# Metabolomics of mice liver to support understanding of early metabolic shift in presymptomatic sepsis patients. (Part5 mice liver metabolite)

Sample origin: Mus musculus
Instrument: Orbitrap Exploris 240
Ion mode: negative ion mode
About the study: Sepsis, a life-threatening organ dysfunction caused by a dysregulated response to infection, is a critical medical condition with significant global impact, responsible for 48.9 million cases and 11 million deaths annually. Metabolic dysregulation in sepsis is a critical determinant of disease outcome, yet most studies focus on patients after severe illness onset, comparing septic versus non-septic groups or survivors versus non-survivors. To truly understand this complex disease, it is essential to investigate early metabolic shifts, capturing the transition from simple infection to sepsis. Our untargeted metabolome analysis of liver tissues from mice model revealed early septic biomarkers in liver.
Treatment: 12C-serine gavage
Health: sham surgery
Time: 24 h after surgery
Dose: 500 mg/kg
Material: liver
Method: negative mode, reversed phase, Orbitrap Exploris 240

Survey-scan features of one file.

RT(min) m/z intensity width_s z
1.00 260.919 4.6e4 4 -
1.00 161.926 4.4e4 6 -
1.02 304.870 3.1e5 4 1
1.02 163.941 2.8e5 55 -
1.02 302.874 2.6e5 3 -
1.02 136.872 2.4e5 4 -
1.02 402.917 2.3e5 3 1
1.02 179.936 2.1e5 55 -
1.02 134.875 1.9e5 4 -
1.02 233.931 1.7e5 58 -
1.02 131.984 1.5e5 3 -
1.02 180.862 1.4e5 4 -
1.02 312.903 1.4e5 3 -
1.02 418.891 1.2e5 3 -
1.02 289.949 1.1e5 3 -
1.02 320.886 1.1e5 4 -
1.02 178.865 1.1e5 4 -
1.02 434.867 1.0e5 3 -
1.02 325.881 9.5e4 3 -
1.02 303.913 7.9e4 12 -
1.02 154.933 7.7e4 2 -
1.02 110.943 7.5e4 3 -
1.02 276.876 7.1e4 3 -
1.02 138.869 6.9e4 4 -
1.02 178.949 6.6e4 3 -
1.02 188.894 5.8e4 3 -
1.02 340.946 5.5e4 3 -
1.02 388.937 5.3e4 4 -
1.02 102.989 5.3e4 3 -
1.02 117.936 5.0e4 34 -
1.02 182.860 4.9e4 4 -
1.02 420.889 4.9e4 3 -
1.02 156.930 4.9e4 2 -
1.02 190.891 4.9e4 4 -
1.02 140.868 4.7e4 4 -
1.02 276.914 4.6e4 4 -
1.02 548.849 4.3e4 3 -
1.03 168.836 2.2e5 4 -
1.03 172.830 1.9e5 4 1
1.03 205.936 7.0e4 46 -
1.04 116.928 2.1e5 30 -
1.04 193.840 4.2e4 3 -
1.05 343.994 6.9e4 2 -
1.05 152.978 5.3e4 3 -
1.06 131.083 1.2e5 3 -
1.06 291.029 1.0e5 2 -
1.08 84.991 6.4e4 3 -
1.08 192.929 5.0e4 4 -
1.09 176.936 1.5e5 3 -
1.09 196.894 1.0e5 5 -
1.09 232.130 9.2e4 4 -
1.09 327.010 8.8e4 3 -
1.10 140.012 1.4e5 3 -
1.10 154.928 1.3e5 2 -
1.10 258.039 5.6e4 3 -
1.11 289.033 3.4e5 3 -
1.11 216.135 2.5e5 4 -
1.12 74.025 2.8e5 3 -
1.12 166.833 2.2e5 3 -
1.12 197.940 1.7e5 3 -
1.12 217.866 1.0e5 3 -
1.12 260.125 7.8e4 3 -
1.12 275.018 5.5e4 3 -
1.12 199.937 4.7e4 6 -
1.13 96.960 2.6e5 9 -
1.13 215.869 1.4e5 3 -
1.13 88.040 1.2e5 5 -
1.13 255.822 1.1e5 3 -
1.13 138.860 1.0e5 5 -
1.13 223.933 6.8e4 3 -
1.13 225.898 5.2e4 6 -
1.14 300.049 2.5e5 3 -
1.14 178.815 2.2e5 3 -
1.14 209.030 1.8e5 3 -
1.14 269.938 1.8e5 3 -
1.14 176.817 1.2e5 3 -
1.14 113.036 7.3e4 3 -
1.14 176.942 6.5e4 3 -
1.14 115.004 5.8e4 5 -
1.15 129.936 2.9e5 6 -
1.15 142.944 2.9e5 5 -
1.15 251.913 2.6e5 3 -
1.15 191.067 2.5e5 3 -
1.15 205.035 1.9e5 3 -
1.15 103.004 1.8e5 3 -
1.15 177.913 1.8e5 3 -
1.15 310.941 1.3e5 3 -
1.15 108.012 1.3e5 2 -
1.15 158.931 1.1e5 4 -
1.15 85.947 1.0e5 4 -
1.15 193.908 8.9e4 3 -
1.15 144.952 8.8e4 4 -
1.15 223.900 7.9e4 3 -
1.15 203.937 6.8e4 4 -
1.15 142.937 5.8e4 3 -
1.15 113.942 5.6e4 3 -
1.15 155.937 4.7e4 3 -
1.16 218.078 3.3e5 3 -
1.16 274.974 2.1e5 3 -
1.16 221.903 1.7e5 3 -
1.16 233.971 1.3e5 2 -
1.16 133.014 1.3e5 5 -
1.16 299.919 1.1e5 7 -
1.16 246.146 9.0e4 3 -
1.16 100.934 5.9e4 4 -
1.18 274.141 2.0e5 5 -
1.18 201.052 1.9e5 3 -
1.18 285.990 1.3e5 3 -
1.18 391.901 6.2e4 5 -
1.19 225.100 1.8e5 3 -
1.19 576.076 1.6e5 4 -
1.19 159.030 1.0e5 4 -
1.20 74.025 3.0e5 3 -
1.20 258.979 1.5e5 3 -
1.20 330.179 7.0e4 3 -
1.20 262.974 5.6e4 3 -
1.21 242.080 3.2e5 3 -
1.21 131.083 2.2e5 3 -
1.21 184.073 6.9e4 3 -
1.22 129.019 3.4e5 9 -
1.22 87.009 3.2e5 4 -
1.22 171.041 3.1e5 3 -
1.22 75.009 3.0e5 4 -
1.22 245.971 2.9e5 3 -
1.22 379.021 2.3e5 3 -
1.22 85.030 2.1e5 4 -
1.22 346.010 2.0e5 2 -
1.22 326.109 1.8e5 3 -
1.22 203.082 1.7e5 10 -
1.22 211.001 1.7e5 3 -
1.22 201.071 1.2e5 7 -
1.22 314.984 1.0e5 3 -
1.22 95.014 8.4e4 3 -
1.22 286.989 8.2e4 4 -
1.22 333.059 6.6e4 3 -
1.22 278.981 4.7e4 3 -
1.23 323.979 3.2e5 5 -
1.23 135.030 3.1e5 5 -
1.23 403.036 2.9e5 3 -
1.23 300.040 2.7e5 3 -
1.23 273.979 2.5e5 3 -
1.23 424.032 2.5e5 3 -
1.23 370.026 2.2e5 3 -
1.23 277.033 2.0e5 4 -
1.23 167.952 1.4e5 3 -
1.23 487.000 1.1e5 3 -
1.23 83.014 1.0e5 3 -
1.23 343.995 1.0e5 3 -
1.23 125.024 9.3e4 3 -
1.23 304.870 8.3e4 5 -
1.23 73.030 7.8e4 3 -
1.23 282.994 6.6e4 3 -
1.23 203.074 5.9e4 13 -
1.24 102.949 3.3e5 18 -
1.24 277.973 3.2e5 7 -
1.24 181.072 2.3e5 3 -
1.24 339.838 1.9e5 3 -
1.24 306.968 1.8e5 3 -
1.24 295.025 1.4e5 5 -
1.24 217.048 1.3e5 2 -
1.24 228.799 1.3e5 3 -
1.24 99.009 1.0e5 10 -
1.24 158.939 9.5e4 4 -
1.24 171.947 8.1e4 5 -
1.24 260.136 8.0e4 3 -
1.24 221.025 5.7e4 4 -
1.25 151.061 3.0e5 3 -
1.25 162.839 2.1e5 2 -
1.25 242.052 1.7e5 3 -
1.25 249.020 1.4e5 5 -
1.25 247.057 1.2e5 3 -
1.25 267.030 1.0e5 4 -
1.25 338.114 9.5e4 3 -
1.25 229.047 7.9e4 3 -
1.25 239.077 6.5e4 2 -
1.25 261.979 5.3e4 5 -
1.25 424.911 5.0e4 4 -
1.26 339.110 3.0e5 3 -
1.26 120.012 2.5e5 3 -
1.26 197.067 6.5e4 3 -
1.28 260.089 3.3e5 5 -
1.28 194.103 1.7e5 3 -
1.28 162.983 1.5e5 13 -
1.28 162.077 1.0e5 3 -
1.28 230.126 8.7e4 3 -
1.28 308.099 7.1e4 3 -
1.28 287.148 5.7e4 3 -
1.28 269.088 4.9e4 5 -
1.29 159.870 1.1e5 3 -
1.29 178.880 8.1e4 4 -
1.30 387.115 1.8e5 3 -
1.30 164.039 8.0e4 3 -
1.30 341.109 7.0e4 3 -
1.30 263.077 5.9e4 3 -
1.30 174.089 4.5e4 3 -
1.31 244.142 2.9e5 3 -
1.31 339.898 2.3e5 3 -
1.31 333.932 2.3e5 3 -
1.31 341.895 2.1e5 3 -
1.31 313.950 1.5e5 4 -
1.31 242.079 1.3e5 3 -
1.31 335.929 1.3e5 3 -
1.31 307.915 9.3e4 3 -
1.31 377.086 8.0e4 3 -
1.31 343.892 7.8e4 3 -
1.31 297.955 7.1e4 3 -
1.31 301.926 6.4e4 3 -
1.31 357.104 6.3e4 3 -
1.31 265.015 5.9e4 2 -
1.31 293.013 5.6e4 3 -
1.31 275.002 4.2e4 3 -
1.32 237.934 2.7e5 3 -
1.32 136.863 2.5e5 9 -
1.32 164.836 2.2e5 8 -
1.32 197.808 1.6e5 5 -
1.32 247.963 1.5e5 5 -
1.32 195.811 1.3e5 4 -
1.32 170.833 1.0e5 10 -
1.32 177.041 1.0e5 3 -
1.32 239.931 8.9e4 3 -
1.32 199.805 7.4e4 4 -
1.32 277.905 7.2e4 3 -
1.32 293.968 6.3e4 3 -
1.32 158.847 4.4e4 7 -
1.32 265.929 4.3e4 2 -
1.32 219.009 4.2e4 3 -
1.33 220.083 2.3e5 3 -
1.33 145.062 2.1e5 3 -
1.33 308.971 1.8e5 3 1
1.33 283.939 1.6e5 4 -
1.33 344.948 1.4e5 3 -
1.33 365.086 1.3e5 3 -
1.33 319.000 1.2e5 3 -
1.33 266.088 8.7e4 3 -
1.33 346.944 8.3e4 3 -
1.33 138.860 5.7e4 8 -
1.33 382.921 5.5e4 3 -
1.33 384.073 4.9e4 3 -
1.34 175.072 2.8e5 3 -
1.34 233.078 2.7e5 3 1
1.34 313.881 1.5e5 3 -
1.34 284.947 1.5e5 3 -
1.34 423.963 1.4e5 3 -
1.34 257.819 1.2e5 10 -
1.34 254.986 1.1e5 3 -
1.34 307.892 8.8e4 3 -
1.34 453.974 8.1e4 3 -
1.34 172.830 7.3e4 10 -
1.34 168.836 7.0e4 10 -
1.34 271.915 7.0e4 4 -
1.34 152.996 7.0e4 3 -
1.34 369.898 6.9e4 3 -
1.34 380.925 4.9e4 3 -
1.34 417.997 4.7e4 3 -
1.34 332.894 4.6e4 3 -
1.34 186.934 4.5e4 6 -
1.35 110.976 1.6e5 3 -
1.35 152.002 1.4e5 3 -
1.35 255.822 1.2e5 10 -
1.35 259.816 4.5e4 10 -
1.36 274.152 9.3e4 3 -
1.36 114.031 7.1e4 3 -
1.36 254.935 6.0e4 2 -
1.38 217.902 2.5e5 3 -
1.38 179.928 2.5e5 3 -
1.38 300.040 2.3e5 3 1
1.38 189.957 1.7e5 3 -
1.38 180.974 1.1e5 19 -
1.38 166.029 1.1e5 2 -
1.38 181.925 8.0e4 3 -
1.38 225.934 7.7e4 3 -
1.38 288.132 5.4e4 3 -
1.38 289.116 5.1e4 3 -
1.38 235.962 4.9e4 3 -
1.39 152.120 1.9e5 3 -
1.39 146.082 1.5e5 3 -
1.39 126.881 1.4e5 4 -
1.39 339.838 1.2e5 8 -
1.39 136.910 1.1e5 5 -
1.39 273.121 1.1e5 3 -
1.39 170.871 1.1e5 5 -
1.39 128.878 9.3e4 4 -
1.39 105.019 8.8e4 3 -
1.39 315.949 7.3e4 3 -
1.39 334.011 4.7e4 3 -
1.40 206.104 2.2e5 3 -
1.40 558.065 2.2e5 4 1
1.40 246.110 1.0e5 3 -
1.40 183.848 9.8e4 8 -
1.40 172.868 7.4e4 5 -
1.40 187.861 7.4e4 8 -
1.40 349.868 7.1e4 6 -
1.40 180.900 6.9e4 6 -
1.40 185.845 6.8e4 8 -
1.40 189.858 5.6e4 7 -
1.41 261.073 3.2e5 3 -
1.41 215.067 1.1e5 4 -
1.41 196.941 4.9e4 47 -
1.42 207.837 2.4e5 4 -
1.42 205.840 2.3e5 4 -
1.42 233.078 1.8e5 4 -
1.42 219.846 1.6e5 7 -
1.42 219.863 9.7e4 4 -
1.42 163.847 9.4e4 4 -
1.42 161.850 9.3e4 4 -
1.42 209.834 8.2e4 4 -
1.42 175.072 7.2e4 4 -
1.42 301.906 7.0e4 3 -
1.42 187.874 6.9e4 4 -
1.42 213.889 4.6e4 3 -
1.43 100.934 1.4e5 4 -
1.43 343.995 1.0e5 23 1
1.43 144.923 6.1e4 4 -
1.43 189.870 5.0e4 4 -
1.45 476.003 2.4e5 3 1
1.45 486.032 1.9e5 6 1
1.45 302.147 1.7e5 3 -
1.45 400.092 1.3e5 3 -
1.45 441.034 1.2e5 6 -
1.45 440.026 1.1e5 6 -
1.45 501.951 1.1e5 3 -
1.45 429.997 1.0e5 4 1
1.45 457.078 5.5e4 3 -
1.45 469.968 4.6e4 3 -
1.46 219.099 2.4e5 3 -
1.46 203.067 1.4e5 3 -
1.46 276.114 5.9e4 3 -
1.46 281.088 4.6e4 3 -
1.46 221.067 4.4e4 6 -
1.46 719.202 4.2e4 2 -
1.46 449.042 4.2e4 3 -
1.47 159.077 3.4e5 3 -
1.47 160.062 2.2e5 3 -
1.47 259.986 2.1e5 3 -
1.47 417.917 2.0e5 3 1
1.47 283.078 1.9e5 3 -
1.47 249.957 1.4e5 3 -
1.47 220.083 1.3e5 5 -
1.47 267.994 1.2e5 3 -
1.47 388.058 1.2e5 2 -
1.47 239.930 1.1e5 5 -
1.47 258.979 7.0e4 3 -
1.47 266.088 6.7e4 3 -
1.47 241.926 5.6e4 3 -
1.47 510.092 4.3e4 3 -
1.48 134.988 1.1e5 18 -
1.49 501.951 1.2e5 3 -
1.49 503.948 1.2e5 6 -
1.49 199.805 6.1e4 6 -
1.50 237.934 2.7e5 3 -
1.50 275.907 2.5e5 3 -
1.50 354.976 2.0e5 3 -
1.50 247.962 1.6e5 3 -
1.50 365.005 1.2e5 3 -
1.50 319.000 1.1e5 5 -
1.50 308.971 1.1e5 5 -
1.50 119.035 9.4e4 5 -
1.50 380.924 7.2e4 3 -
1.50 382.921 7.0e4 3 -
1.50 356.973 6.9e4 3 -
1.51 227.894 3.2e5 5 -
1.51 205.840 3.0e5 4 -
1.51 207.837 3.0e5 4 -
1.51 197.902 2.6e5 4 -
1.51 137.899 2.2e5 5 -
1.51 219.845 1.8e5 4 -
1.51 229.874 1.3e5 4 -
1.51 221.842 1.1e5 4 -
1.51 163.847 1.0e5 6 -
1.51 161.850 1.0e5 4 -
1.51 238.875 9.4e4 4 -
1.51 187.873 9.3e4 5 -
1.51 255.822 9.3e4 4 -
1.51 209.834 9.1e4 6 -
1.51 199.899 8.5e4 4 -
1.51 219.863 8.3e4 4 -
1.51 123.902 7.9e4 9 -
1.51 153.913 7.4e4 6 -
1.51 305.918 6.8e4 6 -
1.51 148.879 6.5e4 6 -
1.51 129.867 6.4e4 4 -
1.51 189.870 5.9e4 6 -
1.51 248.904 5.7e4 4 -
1.51 133.907 4.9e4 6 -
1.51 230.843 4.4e4 6 -
1.51 220.909 4.2e4 4 -
1.54 170.941 1.5e5 49 -
1.54 154.947 8.9e4 48 -
1.54 302.055 5.4e4 2 -
1.55 287.002 3.3e5 3 1
1.55 129.019 3.0e5 3 -
1.55 208.986 2.5e5 2 -
1.55 88.040 2.5e5 2 -
1.55 232.931 2.5e5 3 1
1.55 111.009 2.3e5 2 -
1.55 260.089 2.0e5 4 -
1.55 142.999 2.0e5 2 -
1.55 479.000 1.9e5 2 -
1.55 188.942 1.8e5 3 -
1.55 216.099 1.7e5 3 -
